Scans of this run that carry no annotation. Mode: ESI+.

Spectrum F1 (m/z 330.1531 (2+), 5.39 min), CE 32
mz:129.1022 ab:1000
mz:74.0599 ab:854
mz:272.1786 ab:822
mz:72.0808 ab:801
mz:90.0549 ab:721
mz:84.0447 ab:505
mz:84.0811 ab:469
mz:203.1023 ab:437
mz:86.0966 ab:342
mz:240.1344 ab:294
mz:430.2996 ab:273
mz:472.2776 ab:267
mz:231.0954 ab:241
mz:263.1776 ab:235
mz:56.0498 ab:204
mz:371.2271 ab:196
mz:140.0709 ab:185
mz:258.1449 ab:170

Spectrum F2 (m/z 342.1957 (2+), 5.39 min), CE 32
mz:110.0717 ab:1000
mz:86.0965 ab:524
mz:129.1021 ab:448
mz:159.0760 ab:392
mz:88.0391 ab:384
mz:158.0931 ab:384
mz:342.1935 ab:356
mz:248.1602 ab:319
mz:266.1641 ab:305
mz:84.0807 ab:303
mz:333.6794 ab:285
mz:70.0288 ab:284
mz:251.1500 ab:273
mz:87.0552 ab:230
mz:74.0600 ab:218
mz:385.2193 ab:215
mz:290.1638 ab:196
mz:120.0656 ab:185

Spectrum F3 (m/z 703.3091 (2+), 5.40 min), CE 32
mz:110.0714 ab:1000
mz:129.1021 ab:747
mz:185.0916 ab:662
mz:102.0546 ab:361
mz:101.0713 ab:343
mz:213.0877 ab:333
mz:694.3270 ab:326
mz:694.8337 ab:275
mz:226.1177 ab:241
mz:954.4419 ab:230
mz:193.0815 ab:222
mz:184.1096 ab:202
mz:216.0991 ab:191
mz:176.1192 ab:191
mz:696.6898 ab:184
mz:185.1671 ab:175
mz:194.0924 ab:162
mz:697.3273 ab:156

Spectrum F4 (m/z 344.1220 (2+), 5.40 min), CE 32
mz:70.0289 ab:1000
mz:110.0714 ab:900
mz:159.0926 ab:821
mz:130.0655 ab:793
mz:253.0930 ab:761
mz:188.0705 ab:639
mz:321.1182 ab:321
mz:368.1209 ab:311
mz:74.0235 ab:288
mz:88.0394 ab:201
mz:206.0939 ab:186
mz:483.1441 ab:164
mz:146.0607 ab:163
mz:266.1758 ab:159
mz:572.2127 ab:158
mz:321.6180 ab:153
mz:225.0958 ab:148
mz:236.0672 ab:146

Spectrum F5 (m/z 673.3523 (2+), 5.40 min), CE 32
mz:651.3569 ab:1000
mz:651.8588 ab:476
mz:129.1023 ab:409
mz:673.3528 ab:258
mz:131.0819 ab:161
mz:242.1127 ab:141
mz:110.0718 ab:117
mz:147.0766 ab:114
mz:234.1075 ab:113
mz:186.1247 ab:97
mz:130.0502 ab:92
mz:642.3525 ab:75
mz:101.0711 ab:70
mz:185.1656 ab:69
mz:636.3524 ab:66
mz:214.1189 ab:59
mz:490.2640 ab:54
mz:668.3154 ab:48

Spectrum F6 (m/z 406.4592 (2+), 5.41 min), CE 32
mz:110.0715 ab:1000
mz:72.0809 ab:753
mz:129.1021 ab:483
mz:86.0964 ab:468
mz:201.1228 ab:351
mz:84.0808 ab:351
mz:130.0499 ab:331
mz:404.8835 ab:309
mz:84.0443 ab:308
mz:443.2333 ab:264
mz:147.0775 ab:245
mz:152.0721 ab:238
mz:127.0873 ab:237
mz:476.2441 ab:226
mz:251.1421 ab:177
mz:402.2051 ab:152
mz:470.2447 ab:141
mz:88.0397 ab:136

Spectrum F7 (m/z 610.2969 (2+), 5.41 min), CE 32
mz:110.0715 ab:1000
mz:86.0966 ab:616
mz:129.1022 ab:350
mz:147.0768 ab:286
mz:695.3451 ab:277
mz:130.0498 ab:261
mz:161.0922 ab:243
mz:189.0875 ab:214
mz:605.7852 ab:155
mz:116.0704 ab:142
mz:101.0704 ab:129
mz:143.0825 ab:124
mz:209.0993 ab:124
mz:712.6693 ab:113
mz:173.1287 ab:109
mz:266.1270 ab:107
mz:284.1590 ab:103
mz:527.2580 ab:99

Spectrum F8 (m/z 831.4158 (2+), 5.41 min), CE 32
mz:831.4089 ab:1000
mz:822.9056 ab:81
mz:186.1237 ab:77
mz:823.4061 ab:71
mz:450.1931 ab:66
mz:617.8184 ab:55
mz:618.2999 ab:30
mz:814.3761 ab:28
mz:721.3542 ab:23
mz:129.1033 ab:23
mz:214.1186 ab:23
mz:822.3904 ab:22
mz:169.0967 ab:21
mz:702.3434 ab:21
mz:797.0501 ab:21
mz:1212.6389 ab:20
mz:825.3897 ab:18
mz:701.8401 ab:16

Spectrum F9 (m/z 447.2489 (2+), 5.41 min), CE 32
mz:86.0963 ab:1000
mz:447.2528 ab:570
mz:129.1028 ab:420
mz:613.8335 ab:374
mz:110.0717 ab:326
mz:84.0808 ab:307
mz:614.3278 ab:271
mz:72.0807 ab:255
mz:524.2665 ab:206
mz:130.0503 ab:147
mz:84.0442 ab:135
mz:185.1652 ab:132
mz:70.0651 ab:120
mz:557.2805 ab:100
mz:87.0996 ab:89
mz:186.1688 ab:86
mz:658.3559 ab:77
mz:148.0596 ab:77

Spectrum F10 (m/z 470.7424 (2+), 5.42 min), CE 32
mz:110.0717 ab:1000
mz:212.1034 ab:890
mz:102.0556 ab:724
mz:84.0444 ab:719
mz:241.0824 ab:715
mz:184.1069 ab:620
mz:86.0965 ab:551
mz:194.0919 ab:470
mz:83.0608 ab:450
mz:130.0508 ab:374
mz:168.0768 ab:331
mz:72.0808 ab:325
mz:259.0937 ab:324
mz:84.0815 ab:302
mz:167.0827 ab:232
mz:341.1496 ab:221
mz:195.0777 ab:213
mz:324.1211 ab:211

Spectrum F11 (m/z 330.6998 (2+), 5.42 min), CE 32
mz:106.0501 ab:1000
mz:197.1290 ab:620
mz:86.0963 ab:402
mz:84.0444 ab:174
mz:312.1538 ab:135
mz:129.1011 ab:129
mz:90.0549 ab:123
mz:60.0445 ab:115
mz:74.0597 ab:114
mz:225.1244 ab:113
mz:72.0808 ab:111
mz:272.1796 ab:110
mz:141.0664 ab:80
mz:188.1294 ab:78
mz:84.0805 ab:73
mz:231.0977 ab:70
mz:203.1035 ab:64
mz:305.3275 ab:63

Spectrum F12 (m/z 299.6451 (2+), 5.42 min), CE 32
mz:281.0506 ab:1000
mz:283.0395 ab:478
mz:285.0252 ab:282
mz:302.0612 ab:272
mz:110.0712 ab:240
mz:282.0507 ab:224
mz:265.0206 ab:189
mz:284.0395 ab:131
mz:116.0698 ab:122
mz:267.0112 ab:108
mz:74.0600 ab:105
mz:118.0496 ab:99
mz:251.1507 ab:88
mz:268.9936 ab:78
mz:286.0297 ab:76
mz:73.0470 ab:66
mz:235.1195 ab:61
mz:86.0960 ab:56

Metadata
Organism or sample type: Homo sapiens
Acquired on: Thermo Q Exactive HF-X Orbitrap
Sample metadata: material: seminal plasma; clinical group: normal semen quality; birth outcome: Not-live birth; chromatography: Reversed phase; Acquity UPLC HSS T3 C18 (100 x 2.1mm, 1.8um); seminal quality: NSQ
Study: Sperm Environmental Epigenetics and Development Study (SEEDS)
